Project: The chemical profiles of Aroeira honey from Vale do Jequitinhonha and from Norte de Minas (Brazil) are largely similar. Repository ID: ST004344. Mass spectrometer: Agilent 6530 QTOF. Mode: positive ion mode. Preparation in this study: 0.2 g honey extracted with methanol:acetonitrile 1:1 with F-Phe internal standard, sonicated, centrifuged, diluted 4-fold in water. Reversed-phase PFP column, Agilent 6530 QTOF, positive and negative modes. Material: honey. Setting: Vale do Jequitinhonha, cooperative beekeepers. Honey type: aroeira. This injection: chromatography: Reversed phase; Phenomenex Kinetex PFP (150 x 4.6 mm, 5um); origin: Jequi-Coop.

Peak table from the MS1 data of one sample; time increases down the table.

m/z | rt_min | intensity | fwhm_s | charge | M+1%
223.059 | 8.13 | 1.5e3 | 5 | - | -
140.958 | 8.14 | 1.2e3 | 10 | - | -
499.194 | 8.14 | 1.1e3 | 12 | - | -
105.069 | 8.16 | 5.4e3 | 6 | - | -
257.092 | 8.16 | 3.5e3 | 5 | - | -
320.185 | 8.16 | 2.6e3 | 5 | - | -
127.036 | 8.16 | 1.1e3 | 5 | - | -
135.080 | 8.17 | 4.1e3 | 5 | - | -
266.139 | 8.17 | 3.7e3 | 4 | 1 | 26
297.240 | 8.17 | 2.9e3 | 13 | - | -
315.158 | 8.17 | 2.2e3 | 5 | - | -
329.172 | 8.17 | 2.1e3 | 11 | - | -
261.044 | 8.17 | 1.5e3 | 4 | - | -
351.081 | 8.17 | 1.2e3 | 9 | - | -
391.284 | 8.17 | 2.4e3 | 82 | 1 | 34
279.156 | 8.17 | 2.1e3 | 10 | - | -
150.126 | 8.17 | 2.0e3 | 6 | - | -
356.131 | 8.17 | 1.5e3 | 4 | - | -
579.292 | 8.17 | 1.4e3 | 4 | - | -
105.033 | 8.17 | 1.3e3 | 8 | - | -
511.193 | 8.17 | 1.2e3 | 11 | - | -
325.269 | 8.17 | 1.1e3 | 12 | - | -
138.964 | 8.18 | 1.5e3 | 15 | - | -
121.029 | 8.19 | 3.1e3 | 10 | - | -
315.155 | 8.19 | 2.3e3 | 5 | - | -
323.111 | 8.19 | 2.0e3 | 4 | - | -
923.013 | 8.20 | 5.0e3 | 21 | 1 | 17
265.023 | 8.20 | 1.9e3 | 25 | - | -
273.182 | 8.20 | 1.4e3 | 5 | - | -
565.272 | 8.20 | 1.2e3 | 3 | - | -
122.969 | 8.21 | 1.1e3 | 3 | - | -
330.173 | 8.21 | 1.1e3 | 4 | - | -
451.170 | 8.22 | 2.3e3 | 4 | - | -
347.126 | 8.22 | 1.9e3 | 3 | 1 | 34
179.071 | 8.22 | 1.2e3 | 6 | - | -
158.997 | 8.22 | 1.2e3 | 16 | - | -
359.121 | 8.22 | 1.1e3 | 3 | - | -
225.109 | 8.23 | 3.6e3 | 9 | - | -
158.059 | 8.23 | 1.9e3 | 5 | - | -
173.071 | 8.23 | 1.3e3 | 4 | - | -
334.110 | 8.23 | 1.2e3 | 9 | - | -
411.113 | 8.24 | 2.3e3 | 6 | 1 | 25
230.099 | 8.24 | 2.3e3 | 8 | - | -
220.080 | 8.24 | 1.9e3 | 6 | - | -
271.106 | 8.24 | 1.3e3 | 9 | - | -
353.303 | 8.24 | 1.2e3 | 17 | - | -
132.080 | 8.25 | 2.5e3 | 8 | - | -
227.125 | 8.25 | 2.3e3 | 5 | - | -
276.123 | 8.26 | 4.5e3 | 7 | 1 | 25
156.078 | 8.26 | 2.0e3 | 12 | - | -
465.188 | 8.26 | 1.9e3 | 5 | - | -
405.101 | 8.26 | 1.5e3 | 6 | - | -
141.958 | 8.26 | 1.4e3 | 6 | - | -
387.158 | 8.26 | 1.4e3 | 4 | - | -
238.097 | 8.26 | 1.3e3 | 3 | - | -
408.167 | 8.26 | 1.1e3 | 7 | - | -
441.075 | 8.26 | 1.1e3 | 7 | - | -
130.064 | 8.27 | 4.2e3 | 13 | - | -
218.066 | 8.27 | 3.9e3 | 7 | - | -
114.091 | 8.27 | 3.6e3 | 25 | - | -
162.054 | 8.27 | 1.7e3 | 5 | - | -
258.114 | 8.27 | 1.6e3 | 5 | - | -
324.107 | 8.27 | 1.3e3 | 4 | - | -
370.153 | 8.27 | 1.1e3 | 9 | - | -
121.101 | 8.27 | 1.1e3 | 12 | - | -
332.116 | 8.28 | 3.8e3 | 8 | - | -
398.179 | 8.28 | 2.0e3 | 5 | - | -
259.111 | 8.28 | 1.4e3 | 11 | - | -
198.092 | 8.28 | 1.1e3 | 3 | - | -
162.111 | 8.28 | 1.1e3 | 3 | - | -
152.904 | 8.28 | 1.1e3 | 12 | - | -
146.059 | 8.29 | 5.3e3 | 5 | - | -
317.187 | 8.29 | 3.7e3 | 3 | - | -
135.043 | 8.29 | 2.9e3 | 5 | - | -
290.112 | 8.29 | 2.4e3 | 4 | - | -
180.066 | 8.29 | 1.7e3 | 4 | - | -
211.085 | 8.29 | 1.5e3 | 4 | - | -
220.082 | 8.29 | 1.3e3 | 6 | - | -
147.060 | 8.29 | 1.2e3 | 5 | - | -
123.117 | 8.29 | 1.2e3 | 8 | - | -
236.128 | 8.30 | 5.4e3 | 5 | 1 | 25
207.112 | 8.30 | 1.2e3 | 7 | - | -
306.152 | 8.31 | 3.7e3 | 9 | - | -
355.187 | 8.31 | 2.7e3 | 4 | - | -
393.296 | 8.31 | 2.0e3 | 9 | - | -
261.129 | 8.31 | 1.9e3 | 18 | - | -
217.104 | 8.32 | 1.3e3 | 8 | - | -
277.122 | 8.33 | 1.1e3 | 7 | - | -
174.074 | 8.33 | 1.6e3 | 12 | - | -
410.134 | 8.33 | 1.5e3 | 4 | - | -
208.108 | 8.33 | 1.4e3 | 4 | - | -
240.942 | 8.34 | 2.7e3 | 33 | - | -
201.122 | 8.35 | 1.2e3 | 2 | - | -
133.064 | 8.36 | 1.5e3 | 6 | - | -
232.132 | 8.37 | 3.9e3 | 16 | 1 | 27
274.107 | 8.37 | 2.5e3 | 4 | - | -
112.955 | 8.37 | 2.0e3 | 48 | - | -
332.126 | 8.37 | 1.3e3 | 5 | - | -
152.902 | 8.37 | 1.1e3 | 16 | - | -
463.171 | 8.38 | 1.9e3 | 5 | - | -
